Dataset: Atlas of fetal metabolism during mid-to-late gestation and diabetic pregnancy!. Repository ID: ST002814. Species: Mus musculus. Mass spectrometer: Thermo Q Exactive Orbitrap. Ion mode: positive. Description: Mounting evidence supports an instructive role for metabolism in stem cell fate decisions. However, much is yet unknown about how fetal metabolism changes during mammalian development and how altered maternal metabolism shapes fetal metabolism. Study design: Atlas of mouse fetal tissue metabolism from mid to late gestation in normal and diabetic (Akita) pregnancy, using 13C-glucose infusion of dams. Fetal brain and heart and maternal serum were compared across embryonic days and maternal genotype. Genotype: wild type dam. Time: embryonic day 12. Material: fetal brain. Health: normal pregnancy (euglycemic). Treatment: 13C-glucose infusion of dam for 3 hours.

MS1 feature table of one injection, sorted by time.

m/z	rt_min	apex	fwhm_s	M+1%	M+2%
164.9293	17.78	3.5e4	55	-	-
362.8957	17.78	2.1e4	44	-	-
136.9492	17.78	1.8e4	190	-	-
262.9369	17.78	1.1e4	58	-	-
198.9608	17.78	8.1e3	86	-	-
251.0532	17.78	7.7e3	229	-	-
188.0264	17.78	6.1e3	24	-	-
186.9432	17.83	9.7e4	51	12	16
202.9207	17.83	8.9e4	48	-	-
218.9476	17.83	3.6e4	55	-	-
296.0498	17.83	2.3e4	65	-	-
406.8854	17.83	2.3e4	38	-	-
340.0393	17.83	1.4e4	45	-	-
328.9084	17.83	1.3e4	31	-	-
524.8545	17.83	1.3e4	34	-	-
306.9268	17.83	1.1e4	48	-	-
490.8673	17.83	1.0e4	20	-	-
462.8558	17.83	1.0e4	51	-	-
450.8485	17.83	9.4e3	14	-	-
384.8775	17.83	9.2e3	27	-	-
190.1431	17.83	7.9e3	280	-	-
264.9322	17.83	7.9e3	34	-	-
204.9218	17.83	7.4e3	31	-	-
260.9106	17.83	7.1e3	41	-	-
280.9098	17.83	7.0e3	38	-	-
272.0315	17.83	6.9e3	20	-	-
266.9133	17.83	6.2e3	38	-	-
95.0396	17.83	6.0e3	93	-	-
161.0914	17.83	6.0e3	41	-	-
161.0494	17.83	6.0e3	123	-	-
508.0009	17.83	5.8e3	24	-	-
240.9294	17.83	5.6e3	20	-	-
279.0917	17.83	5.5e3	246	-	-
186.0446	17.83	5.5e3	45	-	-
156.1377	17.83	5.2e3	17	-	-
175.1070	17.83	5.2e3	96	-	-
214.9382	17.83	5.1e3	21	-	-
226.9353	17.89	7.4e4	34	12	13
212.1257	17.89	5.0e4	24	-	-
268.8919	17.89	4.8e4	38	-	-
186.9111	17.89	1.7e4	34	-	-
226.9031	17.89	1.6e4	31	-	-
402.0136	17.89	1.3e4	27	-	-
284.9187	17.89	1.2e4	34	-	-
306.9005	17.89	1.0e4	17	-	-
173.1278	17.89	9.0e3	505	-	-
528.8265	17.89	7.9e3	41	-	-
195.9764	17.89	5.7e3	75	-	-
187.1321	17.89	5.2e3	34	-	-
167.0461	17.89	5.0e3	127	-	-
253.1462	17.89	4.4e3	17	-	-
292.9066	17.95	5.0e4	31	14	11
206.9424	17.95	4.5e4	51	-	-
358.8779	17.95	3.3e4	24	-	-
180.9631	17.95	3.0e4	55	-	-
308.8842	17.95	2.7e4	27	-	-
250.9318	17.95	2.6e4	55	-	-
362.0211	17.95	1.7e4	31	-	-
374.8551	17.95	1.6e4	20	-	-
414.8475	17.95	1.3e4	20	-	-
266.8955	17.95	1.1e4	20	-	-
424.0214	17.95	9.9e3	27	-	-
396.8733	17.95	7.1e3	17	-	-
168.0430	17.95	6.7e3	179	-	-
159.1010	17.95	4.5e3	37	-	-
484.8927	18.00	5.1e4	44	-	-
312.9055	18.00	2.4e4	24	-	-
464.8417	18.00	2.4e4	20	-	-
398.8706	18.00	2.4e4	24	-	-
378.8751	18.00	2.0e4	55	-	-
356.8953	18.00	1.9e4	34	-	-
530.8120	18.00	1.6e4	17	52	-
286.9266	18.00	1.4e4	24	-	-
570.8069	18.00	9.8e3	14	-	-
636.7766	18.00	9.7e3	14	-	-
546.7901	18.00	7.5e3	14	-	-
484.8409	18.00	6.7e3	17	-	-
139.0288	18.00	5.5e3	78	-	-
200.2002	18.00	5.4e3	65	-	-
444.8484	18.06	1.1e4	31	-	-
440.8742	18.06	8.2e3	68	-	-
506.8481	18.06	7.4e3	24	-	-
678.7830	18.12	7.5e3	17	-	-
604.8052	18.12	7.4e3	17	-	-
166.1430	18.12	6.4e3	37	-	-
174.1481	18.12	5.0e3	235	-	-
486.8359	18.17	2.6e4	34	-	-
928.7519	18.17	1.2e4	24	-	-
749.7980	18.17	1.1e4	21	-	-
812.3011	18.17	9.6e3	17	-	-
168.9368	18.17	9.5e3	20	-	-
927.2824	18.17	9.4e3	21	91	-
938.2717	18.17	8.9e3	17	-	-
720.7725	18.17	8.5e3	27	-	-
658.7713	18.17	7.9e3	24	-	-
219.0978	18.17	6.9e3	41	-	-
220.1766	18.17	5.3e3	116	-	-
548.8622	18.23	1.2e5	34	8	-
884.7899	18.23	8.8e4	27	17	-
256.0576	18.23	5.3e4	79	-	-
